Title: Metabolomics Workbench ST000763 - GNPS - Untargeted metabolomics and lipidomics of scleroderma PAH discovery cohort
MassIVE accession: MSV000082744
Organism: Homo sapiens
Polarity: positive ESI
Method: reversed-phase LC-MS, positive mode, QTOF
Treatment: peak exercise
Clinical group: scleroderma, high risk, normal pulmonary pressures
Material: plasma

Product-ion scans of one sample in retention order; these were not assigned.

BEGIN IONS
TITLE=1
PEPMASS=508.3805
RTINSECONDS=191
88.1133 38
117.1040 1
118.0847 4
118.1247 2
167.9910 1
191.1085 2
229.0022 1
236.1518 2
328.2323 2
341.2510 1
367.2805 1
379.1739 2
388.2535 3
391.2868 1
404.2477 2
406.2514 1
407.2325 2
413.2697 3
414.2610 2
414.2811 1
435.1470 1
435.1737 2
435.2185 4
448.2572 4
455.4023 2
473.3461 2
473.3955 4
473.4155 1
490.4481 1
491.2243 2
491.2771 2
491.2956 2
491.3639 2
491.3925 3
491.4171 2
508.3752 100
END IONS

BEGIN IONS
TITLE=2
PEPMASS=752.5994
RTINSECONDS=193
113.1345 3
149.0236 18
167.0338 9
184.0742 3
206.1546 2
220.1625 2
221.1742 12
250.1790 10
261.1501 3
266.1711 3
279.1597 8
294.1676 2
345.2961 2
362.2416 3
362.3084 8
367.2815 12
391.2835 100
394.1861 3
407.3205 2
408.2094 3
408.3073 46
468.2228 6
629.4985 2
632.4517 2
632.4893 3
689.5060 6
690.5011 7
735.4440 3
752.5899 22
END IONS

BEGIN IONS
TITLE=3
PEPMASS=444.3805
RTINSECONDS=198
59.0636 26
88.1138 5
100.1135 2
102.1291 3
121.0650 2
121.1010 1
133.0869 1
139.1128 2
165.0940 3
175.9153 1
185.1169 7
209.1200 1
217.9670 1
233.1911 1
277.2139 2
279.2314 1
297.2378 2
310.2181 3
315.1786 14
323.2253 8
324.2307 30
337.3047 1
345.3532 2
361.1394 2
363.3639 7
381.3722 13
383.2456 3
384.2517 6
384.2841 3
395.3436 1
399.2521 4
409.3673 14
427.2410 1
427.3054 29
427.3778 11
444.3799 100
END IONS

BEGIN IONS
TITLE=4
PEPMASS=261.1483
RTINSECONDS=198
54.9890 3
88.1134 7
98.9769 100
99.0069 6
99.9800 23
131.0759 3
140.0043 25
141.0060 32
141.0420 7
148.0898 3
158.9972 16
159.0321 35
160.0013 25
160.0368 20
160.0762 3
176.0324 4
177.0746 4
177.0925 4
178.0634 3
178.0847 3
184.1035 3
185.1025 3
191.0792 3
200.0269 6
200.9452 3
201.0232 7
201.0634 18
202.1063 5
216.9723 4
220.0455 4
220.1004 5
226.1112 5
226.1526 4
226.1834 2
231.1487 4
244.1202 2
END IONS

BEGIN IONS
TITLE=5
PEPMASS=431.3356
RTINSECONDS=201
69.0343 7
88.1138 11
102.1276 1
103.1335 3
111.0433 1
129.0565 3
348.1516 7
413.3224 50
431.3315 100
END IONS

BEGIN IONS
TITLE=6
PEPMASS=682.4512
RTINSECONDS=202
59.0639 8
113.0981 2
119.0813 2
119.0909 2
133.0637 4
235.1496 1
237.1575 5
237.1722 1
279.1296 5
292.1350 2
307.1111 1
307.1185 3
371.2387 5
397.2044 5
411.1802 5
441.1906 9
531.2690 17
531.2914 2
553.4442 5
597.3987 2
597.4507 5
607.2673 2
608.2739 12
622.4578 2
637.3341 31
665.3430 23
682.4528 100
END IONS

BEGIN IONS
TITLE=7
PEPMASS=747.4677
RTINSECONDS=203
163.1113 5
177.0911 3
219.1720 2
276.0977 19
294.1079 6
382.1414 8
400.1501 6
438.2037 14
456.2168 3
488.1832 3
506.1931 25
544.2463 8
562.2530 34
600.3093 12
618.3140 100
674.3791 40
730.4457 18
747.4726 60
END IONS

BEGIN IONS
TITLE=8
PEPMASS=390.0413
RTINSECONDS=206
69.0676 5
81.0683 4
84.0815 3
88.1122 7
97.0662 7
133.0618 8
133.0664 8
133.0895 4
145.1042 6
180.9750 4
189.1383 9
223.2037 100
243.1287 12
260.9039 3
264.1455 10
271.1870 3
289.1582 8
303.1894 8
307.1404 23
307.1639 3
348.9887 35
349.0616 18
355.0612 3
355.2115 12
355.2992 30
355.3373 39
373.2793 15
373.3156 19
END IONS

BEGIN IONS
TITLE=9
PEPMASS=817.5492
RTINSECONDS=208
88.1112 7
184.0741 7
185.0832 1
252.1570 1
363.1620 1
413.2692 18
414.2685 13
415.2644 8
425.3262 1
426.2101 1
426.3229 1
427.2768 12
491.3921 2
658.5121 3
755.2913 1
755.4031 4
755.7753 2
757.2565 2
757.3309 2
757.3691 2
757.4045 9
757.4407 1
773.7665 2
782.5009 2
786.4402 2
786.5074 2
799.4842 2
799.5605 15
799.5945 7
800.4702 1
814.9949 2
817.5598 100
END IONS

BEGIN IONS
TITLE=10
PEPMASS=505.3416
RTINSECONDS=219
59.0638 17
114.0912 1
115.0859 5
119.0881 1
133.0621 2
149.0209 2
187.1541 2
327.2858 2
338.2249 2
392.2858 1
418.2334 2
447.3686 2
473.3641 2
488.2715 1
505.3397 100
END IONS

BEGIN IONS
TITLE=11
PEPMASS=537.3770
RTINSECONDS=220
69.0337 4
88.1130 8
129.0589 9
147.0643 10
239.2349 4
385.2695 21
385.2981 93
403.3046 100
519.4599 18
520.4132 25
520.4464 12
END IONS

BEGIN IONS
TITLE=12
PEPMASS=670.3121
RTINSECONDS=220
485.0947 2
541.1616 12
597.2190 24
653.2802 100
653.3635 11
670.3071 27
END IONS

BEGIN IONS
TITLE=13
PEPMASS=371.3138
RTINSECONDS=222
59.0633 100
88.1138 23
101.0548 11
102.1282 18
111.0472 45
129.0505 73
147.0669 22
185.1303 19
241.1840 6
259.1931 67
309.2629 6
354.2085 40
354.3427 47
371.3121 58
END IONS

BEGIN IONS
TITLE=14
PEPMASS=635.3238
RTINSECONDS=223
219.1776 6
241.1873 1
245.0915 1
271.2000 4
279.1091 1
305.0344 2
335.1860 2
361.0916 7
413.2595 2
467.1286 8
467.1474 4
523.1959 19
579.2383 5
579.2682 20
635.3262 100
END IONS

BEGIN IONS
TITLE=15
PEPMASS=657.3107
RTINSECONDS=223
266.1647 1
310.0428 3
317.1810 7
413.2738 3
566.3365 2
566.3734 8
597.3469 4
597.4178 8
597.4539 1
616.1846 13
621.4669 1
640.3539 4
640.3674 6
657.3145 100
END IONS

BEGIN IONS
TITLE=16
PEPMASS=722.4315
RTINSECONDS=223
88.1137 48
315.1471 10
413.2677 100
637.4099 27
660.3305 7
705.2576 14
END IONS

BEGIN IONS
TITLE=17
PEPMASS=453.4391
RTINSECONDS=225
59.0630 37
84.0884 3
88.1138 19
88.1249 2
89.0628 2
102.1304 4
103.1331 5
109.1039 4
118.0845 5
133.0877 17
137.1285 4
151.1414 3
163.1416 4
165.1633 2
177.1113 2
201.1233 4
221.1030 5
227.2194 4
239.1501 30
240.1539 10
333.0280 3
333.1658 5
352.2097 8
366.1762 2
366.1937 3
366.2126 7
370.1680 5
392.2931 7
412.1957 2
418.3406 4
418.3804 5
435.3958 13
435.4326 13
436.3461 5
436.3754 37
453.4338 100
END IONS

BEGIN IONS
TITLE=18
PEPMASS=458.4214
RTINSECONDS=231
88.1130 100
155.0323 3
173.0423 5
285.1646 3
286.1713 4
381.2971 3
397.2902 6
398.2964 46
416.3089 2
423.3313 3
423.3783 2
423.4036 2
441.3230 5
458.4184 100
END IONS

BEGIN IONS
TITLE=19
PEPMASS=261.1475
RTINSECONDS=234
88.1160 11
98.9760 100
99.0145 3
99.9803 30
102.0942 3
107.9618 6
116.9180 10
140.0017 44
141.0055 36
141.0371 12
157.0214 6
158.9943 23
159.0347 59
159.9993 23
160.0219 4
160.0337 15
160.0408 18
163.1518 10
177.0768 10
178.0575 13
189.0979 8
200.0610 11
201.0324 8
201.0504 4
201.0631 11
219.1202 9
219.1641 4
220.0614 4
220.0990 4
233.1046 9
244.1245 14
261.1464 27
END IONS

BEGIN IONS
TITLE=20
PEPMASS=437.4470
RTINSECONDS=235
57.0740 3
71.0882 3
88.1126 73
102.1312 2
149.0229 60
150.0276 24
167.0340 7
168.0363 4
262.1531 4
279.1550 6
280.1578 6
315.3387 4
324.3344 2
350.1891 4
350.3429 22
354.2270 5
366.3155 2
377.2416 3
384.3427 2
391.2923 4
392.2896 100
419.2680 2
419.3969 6
420.2367 2
420.3206 6
420.3784 3
437.4431 49
END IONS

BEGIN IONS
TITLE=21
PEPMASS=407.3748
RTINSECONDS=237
59.0640 19
88.1130 3
127.0824 8
151.1498 17
223.0623 16
347.2908 20
389.3314 21
390.3541 21
407.3793 100
END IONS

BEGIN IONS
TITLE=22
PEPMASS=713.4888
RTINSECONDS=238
163.1114 12
203.1440 1
219.1747 25
323.3124 1
413.2731 4
414.2629 2
416.1432 5
472.2091 15
508.8037 1
528.2725 36
530.4547 1
545.8335 1
559.3616 1
584.3292 4
593.4028 1
654.4423 1
713.4857 100
END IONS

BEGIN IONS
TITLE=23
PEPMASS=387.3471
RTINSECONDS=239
57.0737 3
59.0609 3
85.0660 34
85.1019 2
88.1129 4
131.0796 3
173.1294 14
215.1415 9
267.2700 9
283.2668 3
285.2757 4
304.1317 2
313.2702 3
327.0670 5
327.0807 19
327.1690 2
327.3412 3
328.1722 2
339.3283 8
346.3107 3
369.3386 100
370.1938 4
370.3444 4
387.3437 67
END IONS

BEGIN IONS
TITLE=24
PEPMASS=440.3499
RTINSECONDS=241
57.0734 3
84.0834 3
88.1130 18
89.0613 6
102.1308 5
107.0714 12
180.9792 3
198.9930 3
240.1489 3
273.9944 4
303.2894 100
353.2198 6
353.3202 3
387.3707 2
405.3747 21
422.4101 3
423.2313 2
423.3294 22
423.3625 3
423.3842 10
440.3522 97
END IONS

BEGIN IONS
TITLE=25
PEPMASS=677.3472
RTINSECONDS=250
59.0638 7
579.5400 3
615.1959 2
616.1793 7
617.1750 78
617.4029 2
617.4314 2
617.4526 2
677.3477 100
END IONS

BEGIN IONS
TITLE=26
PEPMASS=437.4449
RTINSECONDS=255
71.0855 2
88.1130 100
102.1230 3
149.0222 60
150.0262 21
167.0317 15
168.0415 7
242.2726 3
256.9683 3
262.1499 2
276.1692 7
279.1627 9
280.1591 4
280.1733 3
350.2218 3
350.3438 22
377.2731 2
377.3428 2
391.2884 9
392.2867 82
405.3656 3
419.3486 3
420.3349 8
437.4486 63
END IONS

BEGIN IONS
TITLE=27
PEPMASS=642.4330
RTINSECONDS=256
119.0846 22
133.0634 5
135.0769 5
211.2053 17
220.1837 4
357.2644 32
413.2723 5
414.2709 4
449.4240 4
473.3267 21
491.3396 67
601.4138 4
606.4883 4
607.3906 3
625.4106 98
625.5092 2
642.4350 100
END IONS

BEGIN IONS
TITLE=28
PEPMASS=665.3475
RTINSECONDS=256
88.1150 5
89.1165 1
111.0440 1
119.0873 16
133.0644 12
133.0986 1
235.1446 6
237.1635 24
249.1268 1
251.1352 2
261.1030 3
263.1397 1
275.1512 1
279.1213 10
291.1250 1
307.1161 4
395.1736 2
411.1787 12
413.2081 3
413.2564 6
429.1883 9
441.1952 6
531.2791 7
545.2529 12
580.4630 9
603.4351 5
603.4646 1
605.1630 2
605.2567 2
605.3861 1
605.4347 4
630.5449 1
647.4442 2
665.3497 100
END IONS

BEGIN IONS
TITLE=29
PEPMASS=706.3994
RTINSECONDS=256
88.1136 15
102.1287 4
184.0706 16
219.1686 1
315.1521 1
315.1671 3
316.1874 7
413.2780 15
481.2057 2
538.8340 2
540.7490 2
600.4225 2
643.4281 2
648.5273 5
689.4406 2
689.4665 12
706.3931 100
END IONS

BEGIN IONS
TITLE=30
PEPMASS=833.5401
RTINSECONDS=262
163.1099 2
184.0671 1
219.1735 10
362.1801 1
413.2545 1
414.2588 1
441.2965 1
442.3004 2
468.2173 4
486.2306 3
496.2838 1
524.2763 2
542.2689 2
542.2939 3
574.2371 2
574.2665 1
592.2597 3
598.3550 2
630.2953 2
630.3221 3
648.3209 3
668.4086 2
686.3837 4
704.3890 16
736.5337 2
742.4476 2
742.4761 1
748.4105 1
748.4467 2
760.4518 16
771.3344 2
771.4079 2
771.7176 2
798.5145 3
816.5143 19
833.5406 100
END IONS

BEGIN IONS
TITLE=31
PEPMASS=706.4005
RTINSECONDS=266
88.1129 18
102.1262 1
184.0728 5
338.3396 2
367.2580 1
368.9328 1
414.3071 3
415.2969 4
432.3148 1
451.3426 2
452.3345 2
540.2067 1
582.7172 1
671.5408 7
689.5096 1
689.5384 2
706.4011 100
END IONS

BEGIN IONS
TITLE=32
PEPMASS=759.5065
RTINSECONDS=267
177.1269 6
184.0736 26
219.1729 100
369.4060 2
421.2969 3
421.3446 3
422.3367 4
741.5074 3
742.4476 15
742.4742 4
END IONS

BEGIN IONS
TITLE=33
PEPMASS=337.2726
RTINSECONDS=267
59.0617 69
134.0428 9
151.0835 18
153.0625 37
193.1029 21
194.1006 42
195.1116 10
216.9542 44
224.1730 45
250.2228 12
254.1485 60
279.0878 100
279.1002 38
320.2885 27
320.3050 13
END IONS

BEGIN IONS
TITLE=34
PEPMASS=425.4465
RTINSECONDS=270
88.0791 4
88.1136 100
102.1287 2
425.4463 29
END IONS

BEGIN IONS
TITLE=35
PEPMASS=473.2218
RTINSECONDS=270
117.0098 2
147.0207 14
147.1174 4
165.0312 5
210.9908 4
229.0014 6
305.0325 6
361.0973 14
417.1594 100
473.2223 47
END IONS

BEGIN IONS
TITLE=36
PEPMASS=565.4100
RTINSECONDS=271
69.0342 2
88.1178 2
111.0437 5
123.1163 3
129.0541 16
137.1344 3
147.0668 9
175.1484 3
267.2713 11
395.3152 4
413.3286 100
431.3334 86
505.3629 3
507.3066 3
529.3778 3
547.4095 2
548.4816 3
END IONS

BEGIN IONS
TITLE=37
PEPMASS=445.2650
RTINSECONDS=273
164.9788 3
164.9867 6
165.0925 4
175.1564 2
178.9953 7
247.0617 11
247.0739 5
280.9666 3
312.2872 12
315.1796 5
329.1393 6
427.2513 100
428.3599 18
END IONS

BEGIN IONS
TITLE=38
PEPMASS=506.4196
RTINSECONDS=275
88.1132 93
116.1441 3
147.0215 3
227.1906 2
321.0217 3
321.0308 5
377.0882 21
377.1863 2
418.1620 2
433.1476 14
433.1740 4
471.2207 3
489.2197 32
489.3128 3
506.4188 100
END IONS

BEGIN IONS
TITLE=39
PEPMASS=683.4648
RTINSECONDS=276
336.1813 2
454.1231 2
455.1280 3
500.4434 2
509.1845 2
510.1881 9
511.1908 14
566.2503 6
567.2515 16
621.3117 4
622.3130 18
623.3157 100
624.4362 3
END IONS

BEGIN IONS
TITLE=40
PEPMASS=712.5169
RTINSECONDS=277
88.1141 68
89.1161 29
90.1192 6
453.1164 6
509.1829 18
565.2531 9
621.3135 88
622.3112 6
623.3168 7
624.2950 11
643.2949 37
644.2838 10
644.3278 8
668.3024 16
694.3589 100
712.5085 54
END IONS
